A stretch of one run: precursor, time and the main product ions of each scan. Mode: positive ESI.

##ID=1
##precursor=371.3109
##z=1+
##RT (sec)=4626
     mass  Relative
-------------------
 129.0859        20
 146.9797        16
 241.1385        32
 259.1206       100
 268.2541         3
 311.0018         6
 313.0573         4
 313.9760         5
 329.1493         3
 353.2081        22
 354.2125         5
 355.0644        50
 362.7213         4
//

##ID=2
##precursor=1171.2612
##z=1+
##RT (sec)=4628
     mass  Relative
-------------------
 813.5602        25
 855.3047        27
 872.6351        27
 938.9087        25
1037.3711        57
1049.7766        35
1085.6466        44
1098.0018        29
1111.2454        54
1120.4250        34
1127.0739       100
1130.4030        53
1132.5934        27
1135.3324        38
1142.0927        32
1148.4200        31
1153.5045        64
1154.2354        32
//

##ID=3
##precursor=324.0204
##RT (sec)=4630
     mass  Relative
-------------------
 263.9845       100
 264.9443        41
 268.2252         3
 282.1793         3
 305.2975         7
 306.2785        11
//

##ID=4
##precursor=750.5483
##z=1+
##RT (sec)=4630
     mass  Relative
-------------------
 184.0704       100
 185.0741        18
 186.0748         7
 316.8981         4
 361.2685         4
 387.2839         8
 398.9891        12
 399.9905        11
 400.9912        25
//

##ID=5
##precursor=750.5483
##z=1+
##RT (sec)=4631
     mass  Relative
-------------------
 184.0544        70
 185.0352        12
 361.3204        22
 364.2787        55
 387.3204        41
 390.3285        60
 609.5940        12
 673.9415        12
 690.3851        20
 691.8414        41
 692.9603        55
 706.5251         9
 707.5868        17
 713.8018         9
 715.4838        14
 731.8346        25
 732.7169       100
 733.5825        24
//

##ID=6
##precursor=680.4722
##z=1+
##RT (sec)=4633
     mass  Relative
-------------------
 309.3213         7
 531.1588         9
 603.6023         6
 605.7021         7
 608.3250        13
 619.2961         9
 620.2468        32
 621.4382         9
 622.8566        11
 623.7863        10
 624.5420        67
 638.1600        13
 648.3265        11
 659.0572         6
 661.6197         7
 662.7542        78
 663.5779       100
 671.4814        11
//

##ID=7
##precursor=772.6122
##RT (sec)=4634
     mass  Relative
-------------------
 183.9995       100
 631.6807         4
 662.7153         4
 713.3495         4
 714.6311         3
 715.6129         3
 729.6653        12
 738.3176         4
 738.9894         6
 754.6592        18
 755.6112         7
//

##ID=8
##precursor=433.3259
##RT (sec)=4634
     mass  Relative
-------------------
  98.9829       100
 208.9500        11
 210.9468        16
//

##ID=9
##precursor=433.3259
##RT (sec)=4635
     mass  Relative
-------------------
 208.9793         7
 210.8837        10
 318.9061        13
 320.8740       100
 322.8732        79
 375.1445         4
 415.2552         8
 416.2807        12
//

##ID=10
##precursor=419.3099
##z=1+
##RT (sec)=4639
     mass  Relative
-------------------
  95.0844         5
 117.0682         8
 121.1007         6
 127.9324         4
 135.0787        23
 149.0212       100
 207.9663        11
 313.9621         3
 360.8328        16
 361.1671        10
 373.7281         3
 401.2353         5
 401.2833         4
//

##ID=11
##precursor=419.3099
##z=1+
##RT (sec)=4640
     mass  Relative
-------------------
 127.1499        37
 149.0768        12
 275.1023       100
 293.1221        31
 297.1236         4
 359.0721        12
 361.1927         5
 363.2635         3
 377.2902         5
 401.3638        24
 402.2809        12
//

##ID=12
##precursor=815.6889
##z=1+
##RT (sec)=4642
     mass  Relative
-------------------
 184.0150       100
 185.2242         8
 305.3319         6
 488.8105        11
 532.5581         5
 543.6995         6
 559.7407         9
 603.6583         5
 630.6287         6
 733.8605         6
 738.6873         5
 755.5819        12
 757.7104         7
 768.1888         9
 779.1570        11
 784.9944         7
 797.7758        45
 798.6698        13
//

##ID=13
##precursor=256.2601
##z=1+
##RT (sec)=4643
     mass  Relative
-------------------
  99.0960         5
 123.1521         5
 130.1454         5
 137.1199         4
 149.8104         6
 183.0607         4
 196.1909        22
 200.0616         4
 206.1113         4
 213.1574         4
 214.1385        24
 215.0085         4
 220.2761        20
 221.1143         8
 224.1469         5
 228.1365         5
 238.2189       100
 239.1555        51
//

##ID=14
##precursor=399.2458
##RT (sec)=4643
     mass  Relative
-------------------
  98.9828         7
 101.0585         6
 101.0946        11
 111.0426        15
 129.0529        13
 143.0083        15
 199.0698       100
 213.0509         5
 243.0959         4
 296.2912         4
 299.1573        33
 312.8808         4
 313.8833         3
 314.8967        26
 315.8978        17
 381.3098         7
//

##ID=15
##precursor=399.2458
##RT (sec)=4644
     mass  Relative
-------------------
 199.0532        11
 255.1444        10
 273.1711         4
 299.1672       100
 381.2287        12
//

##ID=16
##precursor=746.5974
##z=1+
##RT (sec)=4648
     mass  Relative
-------------------
 184.0039       100
 547.3997        13
 605.6542        41
 703.5719         5
 728.1848         6
 729.4265        13
//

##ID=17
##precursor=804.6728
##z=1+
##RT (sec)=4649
     mass  Relative
-------------------
 184.0467       100
 184.9521         6
 566.6172         4
 591.4050         5
 605.3621         5
 663.6906         6
 744.1003         5
 745.6743         4
 746.6116         5
 786.7955         8
 787.7124        17
//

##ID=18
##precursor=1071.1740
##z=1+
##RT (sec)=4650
     mass  Relative
-------------------
 330.8965        72
 389.1298        48
 538.5045        29
 747.2032        29
 753.0726        29
 842.8716        43
 876.3011        31
 882.2323        30
 908.9862        62
1011.4823        29
1020.0950        41
1021.9091       100
1023.1888        99
1026.0717        84
1029.1388        54
1033.0195        43
1042.8138        27
1053.2821        91
//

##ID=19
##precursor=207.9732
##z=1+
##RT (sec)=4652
     mass  Relative
-------------------
  70.0211         5
 138.1191        42
 148.0583        22
 150.1635         8
 158.1331        20
 166.1606        55
 166.9713        10
 179.1237         9
 190.1675       100
 191.1591        54
 192.1646        10
//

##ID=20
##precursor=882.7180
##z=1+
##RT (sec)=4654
     mass  Relative
-------------------
 184.0772       100
 504.4052        13
 505.3957         4
 600.5688         6
 603.3682         3
 614.3849         4
 616.6611        14
 626.6108         6
 770.6627        10
 797.6329         3
 822.8612        24
 823.7729        26
 824.8558         5
 848.0555         4
 850.7787         4
 864.1387        11
 864.8865        13
 865.6066        11
//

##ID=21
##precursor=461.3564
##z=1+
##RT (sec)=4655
     mass  Relative
-------------------
  93.0700         6
  95.0845        13
 109.1001        11
 123.0796         6
 123.1156         6
 137.1303         5
 137.9986        16
 149.0213        58
 179.0240        21
 205.9648         7
 207.9668         8
 222.9733       100
 223.9746        30
 224.9751        22
 358.1268         6
 403.2281        12
 457.1733         5
 459.1808        20
//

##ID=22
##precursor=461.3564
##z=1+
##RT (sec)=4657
     mass  Relative
-------------------
 141.1499        18
 155.1496        15
 267.2468         7
 289.1395        48
 303.1633        25
 307.1516        18
 321.2919        25
 384.3503         8
 401.2211        33
 403.2909        81
 404.2834        20
 405.2543        10
 415.2497        10
 419.1902        13
 443.3391       100
 444.3688        35
 447.9409         7
 459.2136        12
//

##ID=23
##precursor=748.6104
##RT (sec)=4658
     mass  Relative
-------------------
 183.9984       100
 185.0741         8
 364.2998        16
 385.2365         8
 607.6585         8
 688.4586         4
 690.1744         7
 690.9878         5
 705.7827         4
 730.6094        24
 731.6451         9
//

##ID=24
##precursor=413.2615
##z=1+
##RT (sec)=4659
     mass  Relative
-------------------
 189.0522        15
 255.2578        26
 269.3097        31
 273.2673        14
 295.2770         9
 301.2526       100
 309.2828        10
 313.1837        10
 317.1675        14
 333.3236        10
 353.1006        23
 354.9178        43
 369.2293        16
 371.2110        21
 377.3011        12
 381.1854         8
 395.1624        94
 396.1660        17
//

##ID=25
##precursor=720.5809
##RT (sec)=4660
     mass  Relative
-------------------
 184.0320       100
 579.6427         3
 594.5806         4
 660.4702         8
 662.4719         7
 685.0934         6
 701.8480         6
 702.7677        21
 703.6230        11
//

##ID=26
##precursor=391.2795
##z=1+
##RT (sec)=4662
     mass  Relative
-------------------
  71.0648         6
 113.0685        31
 148.9550        88
 166.9387        18
 261.0638        22
 279.1007       100
 373.1840         7
 374.1326         3
//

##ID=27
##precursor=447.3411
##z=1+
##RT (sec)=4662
     mass  Relative
-------------------
  99.0720        11
 141.1404        62
 149.0063         4
 288.2516         9
 289.1021       100
 307.1447        40
 387.0830        10
 389.1057         5
 411.3486         4
 429.3068        21
 430.1837         4
//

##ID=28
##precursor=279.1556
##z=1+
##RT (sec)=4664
     mass  Relative
-------------------
  95.0842        30
 107.0840        19
 109.0994        23
 121.0996        22
 123.0785        23
 123.1150        24
 135.1146        22
 137.0942        17
 149.0212       100
 201.0434        61
 205.9703        31
 206.9710        23
 207.9719        28
 218.9057        21
 219.0482        40
 222.9729        18
 223.9741        15
 261.1578        16
//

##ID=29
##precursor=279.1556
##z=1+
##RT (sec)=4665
     mass  Relative
-------------------
 135.0277         5
 148.9971        17
 161.0743        12
 163.1904         6
 165.0871         7
 166.9539        13
 205.0730       100
 207.0490         6
 219.0522        25
 221.2001        11
 223.2693         7
 233.1478        15
 236.1604        12
 237.2253        21
 238.0699         7
 243.1953        18
 261.1757        88
 262.0431        12
//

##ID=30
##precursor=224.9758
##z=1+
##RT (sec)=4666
     mass  Relative
-------------------
 122.9883         6
 124.1239         6
 137.1558         5
 141.0473         6
 151.1593         5
 164.1014        11
 165.0725        20
 167.0006        14
 168.1910         9
 169.1335         6
 171.0692         4
 179.0748        41
 182.0770        16
 183.0735        17
 183.9878        19
 189.1053        10
 207.1457       100
 208.0604        18
//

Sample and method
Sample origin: Homo sapiens
MS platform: LTQ Orbitrap Velos
Study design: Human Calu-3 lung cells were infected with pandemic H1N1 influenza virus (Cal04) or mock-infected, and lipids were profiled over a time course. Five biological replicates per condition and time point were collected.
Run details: strain: Calu-3; treatment: pandemic H1N1 influenza virus (Cal04); extract: MPLEx chloroform/methanol, organic phase (lipids); method: lipidomics LC-MS/MS, positive mode, C18 column, LTQ Orbitrap Velos; material: cultured lung cells, lipid extract; time: 12 h
Data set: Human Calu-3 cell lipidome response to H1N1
